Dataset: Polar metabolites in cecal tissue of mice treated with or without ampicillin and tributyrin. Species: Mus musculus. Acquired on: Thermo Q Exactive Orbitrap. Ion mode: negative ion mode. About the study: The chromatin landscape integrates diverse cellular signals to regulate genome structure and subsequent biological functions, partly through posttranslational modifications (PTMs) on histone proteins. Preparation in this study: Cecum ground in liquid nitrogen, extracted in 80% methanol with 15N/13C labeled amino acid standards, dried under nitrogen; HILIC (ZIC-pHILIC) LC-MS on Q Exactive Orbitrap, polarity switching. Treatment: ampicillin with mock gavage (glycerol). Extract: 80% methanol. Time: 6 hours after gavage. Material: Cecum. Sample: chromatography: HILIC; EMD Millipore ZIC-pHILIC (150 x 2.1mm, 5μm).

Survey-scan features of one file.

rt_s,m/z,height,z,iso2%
40,107.044,3.1e5,-,-
68,145.052,4.9e5,-,-
70,106.041,6.9e6,-,-
70,107.036,1.2e6,-,-
70,109.041,7.1e5,-,-
70,110.036,5.3e5,-,-
70,132.057,4.8e5,-,-
70,92.026,3.9e5,-,-
70,91.030,3.5e5,-,-
93,107.036,1.2e6,-,-
93,82.041,5.4e5,-,-
93,145.052,5.0e5,1,-
93,132.057,4.9e5,-,-
93,91.030,3.5e5,-,-
99,92.026,4.2e5,-,-
101,65.014,3.3e5,-,-
113,751.529,2.2e6,1,23
113,725.513,1.8e6,1,-
113,721.482,4.1e5,1,-
115,865.503,2.0e7,1,25
115,819.518,6.0e6,1,28
115,817.503,5.4e6,1,-
115,699.497,5.2e6,1,-
115,701.513,4.8e6,1,10
115,473.282,4.5e6,1,6
115,727.529,3.3e6,1,-
115,723.497,2.5e6,1,-
115,479.320,1.8e6,1,-
115,841.503,1.6e6,1,-
115,793.502,1.2e6,-,-
115,843.517,1.0e6,1,-
115,673.482,8.3e5,1,-
115,489.278,6.8e5,1,-
115,750.517,6.6e5,-,-
115,493.336,6.6e5,1,-
115,839.487,6.2e5,1,-
115,491.320,5.7e5,1,-
115,685.518,4.0e5,1,25
116,421.226,6.7e6,1,3
116,298.943,1.2e6,1,-
